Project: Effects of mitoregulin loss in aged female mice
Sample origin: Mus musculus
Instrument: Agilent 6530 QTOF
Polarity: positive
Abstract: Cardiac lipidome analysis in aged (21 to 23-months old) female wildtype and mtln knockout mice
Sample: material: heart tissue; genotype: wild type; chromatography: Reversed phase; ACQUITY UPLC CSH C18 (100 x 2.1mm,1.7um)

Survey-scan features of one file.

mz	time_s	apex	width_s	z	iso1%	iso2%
880.722	761	1.2e6	6	1	66	22
1014.851	761	1.5e5	7	1	70	26
950.776	761	1.4e5	6	-	-	-
949.730	761	1.3e5	7	-	-	-
1028.866	761	9.1e4	7	1	73	26
951.793	761	8.2e4	6	1	34	-
863.693	761	5.5e4	6	1	65	21
965.704	761	3.8e4	7	1	66	31
1495.038	762	4.6e4	9	1	89	42
885.676	762	4.1e4	6	1	62	21
968.775	765	6.9e5	6	1	69	-
1038.850	765	3.8e4	6	1	78	72
973.744	766	5.8e4	6	1	66	-
994.791	767	5.1e5	5	1	71	35
999.744	767	4.8e4	5	1	68	30
975.740	768	3.8e4	9	1	59	23
818.720	772	1.1e5	8	1	53	15
951.738	774	8.1e4	6	1	65	23
925.722	774	7.6e4	8	1	62	20
946.784	774	8.7e5	8	1	69	25
990.845	774	8.0e4	8	1	68	24
1016.859	774	7.9e4	7	1	71	26
1004.860	774	5.5e4	8	1	68	24
1030.873	774	5.5e4	7	1	71	25
920.770	775	8.6e5	9	1	69	22
844.739	776	4.1e5	9	1	57	16
928.830	776	4.2e4	9	1	60	20
914.815	777	6.7e4	9	1	60	20
970.787	779	7.7e5	7	1	70	39
996.801	779	4.2e5	7	1	72	26
944.771	779	4.0e5	6	1	67	-
1471.033	779	1.4e5	7	1	92	40
1040.861	779	4.3e4	6	1	72	44
975.749	779	4.0e4	6	1	67	37
870.754	780	8.1e5	11	1	62	19
940.830	780	1.2e5	11	1	63	21
954.845	780	7.3e4	11	1	60	20
700.627	780	6.2e4	6	1	42	14
875.708	780	3.7e4	10	1	59	19
868.737	781	9.9e4	6	1	57	-
894.753	784	3.7e5	7	1	63	-
964.828	784	3.5e4	8	1	68	-
978.840	784	3.3e4	9	1	70	-
896.769	784	4.1e6	6	1	64	21
966.846	784	5.4e5	6	1	68	22
980.861	784	3.3e5	6	1	67	22
901.724	784	1.7e5	6	1	58	18
917.695	784	4.3e4	6	1	59	27
952.823	784	3.8e4	6	1	66	-
899.003	785	4.2e4	4	-	-	-
920.770	789	2.7e6	6	1	66	-
990.846	789	3.0e5	6	1	69	-
1004.861	789	1.8e5	6	1	69	-
925.731	789	9.7e4	4	1	61	-
946.785	790	3.4e6	7	1	68	-
1016.862	790	3.3e5	6	1	72	26
1030.877	791	2.0e5	7	1	72	-
951.741	791	1.3e5	9	1	64	-
967.712	792	3.3e4	9	1	68	-
989.842	794	3.9e4	6	-	-	-
858.750	794	3.6e4	8	1	58	18
972.798	796	3.5e5	10	1	69	-
977.750	796	3.2e4	4	-	-	-
884.764	796	6.4e4	7	1	57	19
996.796	799	1.7e5	6	1	72	-
794.718	799	7.5e4	7	1	56	15
908.764	801	3.5e4	8	1	67	-
922.780	801	2.4e6	8	1	67	24
948.796	801	1.8e6	8	1	68	26
992.857	801	2.6e5	6	1	70	24
1006.872	801	1.6e5	6	1	69	23
927.739	801	1.0e5	9	1	62	21
1032.886	801	1.0e5	8	1	70	25
953.753	801	7.4e4	10	1	63	-
714.615	801	5.0e4	7	1	51	14
1018.875	802	1.7e5	6	1	70	25
904.826	803	5.2e4	8	1	61	20
820.734	804	4.6e5	9	1	55	15
998.810	804	1.6e5	9	1	66	24
890.809	804	8.9e4	8	1	60	18
934.780	804	3.9e4	9	1	65	27
846.750	806	1.7e6	7	1	59	19
916.825	806	2.7e5	9	1	62	19
930.841	806	1.6e5	7	1	61	19
851.703	806	5.9e4	7	1	59	17
974.804	808	1.6e5	14	1	63	-
877.722	808	1.2e5	8	1	56	15
873.765	809	2.7e6	9	1	33	8
942.838	809	5.5e5	9	1	65	22
943.841	809	3.6e5	9	1	32	7
956.852	809	3.1e5	10	1	61	21
957.856	809	2.0e5	10	1	31	7
942.848	810	5.3e5	9	1	67	23
956.863	810	3.0e5	9	1	63	21
875.005	810	4.3e4	6	-	-	-
872.767	811	4.3e6	8	1	62	21
928.822	811	4.2e4	6	1	56	-
904.737	812	9.6e4	6	1	28	6
901.156	812	4.1e4	6	-	-	-
898.784	813	8.5e6	8	1	64	22
968.862	813	8.3e5	9	1	71	25
982.876	813	4.7e5	9	1	67	22
900.013	813	3.4e5	5	-	-	-
903.736	813	1.6e5	6	1	57	16
954.839	813	6.8e4	6	1	67	-
919.710	813	3.7e4	9	1	64	29
896.771	816	8.8e5	6	1	65	-
966.848	816	8.6e4	5	1	68	-
980.861	816	6.4e4	6	1	62	-
1000.829	816	5.3e4	18	1	66	-
922.787	817	3.1e6	7	1	67	-
992.864	817	3.1e5	7	1	69	-
1006.879	817	1.8e5	7	1	68	-
927.765	818	1.1e5	7	-	-	-
948.801	819	2.1e6	9	1	69	-
1018.877	819	1.8e5	9	1	72	-
994.872	819	1.8e5	7	1	52	16
1032.892	819	1.1e5	9	1	71	-
834.744	821	3.5e4	5	1	57	20
690.616	821	5.0e4	8	1	52	14
974.814	822	2.0e5	11	1	69	29
860.765	822	1.2e5	7	1	57	17
953.753	822	1.1e5	4	1	66	-
886.784	825	1.6e5	8	1	59	18
956.817	826	4.1e4	5	-	-	-
955.778	827	6.0e4	6	-	-	-
929.761	828	9.2e4	6	1	63	-
968.866	828	7.3e4	6	1	66	-
982.880	828	5.7e4	6	-	-	-
924.806	828	2.0e6	9	1	66	24
950.822	828	1.2e6	8	1	67	25
994.883	828	1.9e5	6	1	69	26
1008.896	828	1.2e5	7	1	69	23
1020.898	828	9.8e4	6	1	71	26
1034.913	828	6.8e4	6	1	67	24
912.806	828	5.6e4	7	-	-	-
913.892	830	1.0e5	4	1	56	19
829.804	831	8.5e5	6	1	58	16
796.742	831	5.9e4	6	1	51	15
828.793	831	4.6e4	6	-	-	-
822.762	833	6.1e5	6	1	56	15
976.838	833	1.3e5	9	1	66	25
892.838	833	9.7e4	6	1	58	19
906.836	833	7.5e4	6	1	59	18
936.807	833	4.2e4	6	1	66	-
853.733	834	6.1e4	6	1	57	17
918.857	835	3.3e5	6	1	63	19
932.870	835	1.9e5	7	1	60	19
848.779	835	2.4e6	8	1	60	19
879.751	836	1.1e5	9	1	58	16
944.873	837	6.3e5	9	1	65	22
958.888	837	3.3e5	9	1	65	21
930.853	837	5.1e4	9	1	62	-
874.795	838	6.8e6	8	1	62	21
875.020	838	4.2e5	3	1	62	18
877.164	838	3.0e4	6	-	-	-
900.810	840	8.3e6	9	1	65	22
901.038	840	5.2e5	3	-	-	-
903.189	840	3.9e4	6	-	-	-
970.889	841	7.4e5	9	1	69	24
956.870	841	5.9e4	9	1	66	-
984.904	842	4.1e5	9	1	69	23
905.768	843	1.5e5	10	1	59	18
921.738	843	3.5e4	11	1	65	30
926.825	845	8.9e5	11	1	65	24
996.901	845	8.6e4	9	1	64	23
1010.916	846	5.5e4	11	1	65	23
924.810	848	6.2e5	6	1	65	-
976.840	848	1.3e5	9	1	69	-
994.886	848	4.9e4	6	1	73	-
1008.900	848	3.7e4	6	1	69	-
950.826	848	1.3e6	6	1	69	-
1020.902	848	9.9e4	6	1	71	-
1034.917	848	6.9e4	6	1	73	-
836.775	848	4.3e4	6	1	57	18
955.788	849	8.6e4	6	1	64	-
952.837	850	5.4e5	14	-	-	-
862.791	850	1.3e5	8	1	57	17
932.828	850	3.0e4	9	-	-	-
1022.913	851	4.1e4	12	-	-	-
1036.928	852	3.0e4	13	-	-	-
888.806	853	2.3e5	7	1	62	18
914.822	854	1.2e5	8	1	61	22
957.793	855	4.5e4	11	-	-	-
978.851	856	1.2e5	9	1	67	26
953.842	858	3.3e5	10	1	34	9
931.779	858	4.2e4	15	-	-	-
908.813	858	1.0e5	6	1	61	-
855.739	859	3.7e4	6	1	57	22
824.768	860	2.6e5	6	1	53	15
894.843	860	4.1e4	4	1	62	20
850.785	860	2.1e6	6	1	60	19
920.861	860	2.9e5	6	1	61	20
934.872	860	1.7e5	7	1	61	19
946.878	862	5.8e5	7	1	67	22
960.892	862	3.1e5	8	1	64	21
876.801	862	5.3e6	6	1	62	21
879.032	862	5.7e4	6	-	-	-
932.858	862	5.2e4	9	1	59	-
902.816	863	5.5e6	6	1	65	22
958.872	863	4.7e4	9	1	68	-
972.895	865	5.8e5	8	1	68	23
986.910	865	3.1e5	10	1	68	22
958.886	865	4.7e4	6	-	-	-
928.835	865	7.6e5	9	1	66	25
881.757	865	8.2e4	12	-	-	-
998.911	865	6.7e4	8	1	66	-
910.818	865	3.6e4	8	-	-	-
909.792	865	3.2e4	6	-	-	-
369.352	866	8.9e4	7	-	-	-
907.785	867	1.6e5	8	-	-	-
933.803	867	3.4e4	5	-	-	-
952.842	870	1.7e5	5	1	66	-
890.825	870	2.2e5	5	1	61	19
864.808	870	9.1e4	5	1	64	20
978.853	870	7.3e4	7	1	78	-
1004.868	870	3.5e4	8	1	72	-
954.853	871	2.2e5	9	1	58	-
860.812	871	3.2e4	5	1	64	21
916.840	872	1.7e5	6	1	62	22
980.870	872	9.9e4	9	1	65	-
1006.887	873	4.4e4	6	-	-	-
942.854	873	3.6e4	6	1	66	-
936.851	875	6.5e4	3	-	-	-
852.805	876	2.2e5	5	1	56	16
883.776	876	4.2e4	6	1	58	21
922.880	876	4.0e4	4	1	59	23
904.838	877	2.5e6	5	1	64	23
878.822	877	1.4e6	5	1	61	20
930.854	877	7.3e5	6	1	65	-
974.916	877	3.5e5	5	1	68	22
988.930	877	2.5e5	5	1	70	-
948.899	877	2.2e5	4	1	65	21
962.912	877	1.7e5	6	1	64	21
1000.930	877	7.8e4	6	1	70	-
909.794	877	7.8e4	6	1	91	-
933.864	877	4.4e4	6	1	61	-
1014.945	877	5.7e4	6	1	68	-
956.869	878	2.1e5	6	1	65	-
982.886	880	7.0e4	7	1	66	-
1007.890	880	3.2e4	6	-	-	-
862.829	881	4.7e4	4	1	58	-
892.840	881	4.0e4	5	1	66	26
918.856	882	6.9e4	5	1	63	29
944.872	882	5.1e4	5	1	63	-
1008.904	882	4.0e4	7	1	63	-
970.887	882	3.3e4	5	1	65	-
964.886	884	4.2e4	4	1	63	-
938.856	885	2.9e4	5	1	60	-
906.854	885	2.8e5	4	1	60	19
932.871	885	2.7e5	4	1	63	22
958.886	885	2.2e5	5	1	66	-
880.837	885	6.5e4	4	1	58	18
990.939	885	6.0e4	6	1	63	27
976.931	885	5.6e4	5	1	63	23
1002.947	885	4.9e4	5	1	67	27
1016.960	885	4.7e4	5	1	68	26
1028.962	885	4.3e4	5	1	73	-
984.901	886	1.1e5	5	1	67	-
1042.977	886	3.5e4	6	1	74	-
303.130	888	3.8e4	21	1	11	-
972.900	889	3.3e4	5	1	70	-
317.145	891	4.7e4	21	-	-	-
986.916	892	8.5e4	5	1	66	-
960.900	892	8.3e4	4	1	64	-
1127.064	894	4.8e4	4	1	88	36
988.931	897	3.1e4	4	1	68	-
303.129	904	3.4e4	61	1	13	-
1263.203	905	7.2e5	5	1	101	49
317.145	905	4.1e4	154	1	14	-
1331.257	911	1.9e5	4	1	108	51
130.159	1055	9.3e4	193	1	9	-
102.128	1056	2.8e6	198	1	8	-
116.144	1056	8.1e5	193	1	8	-
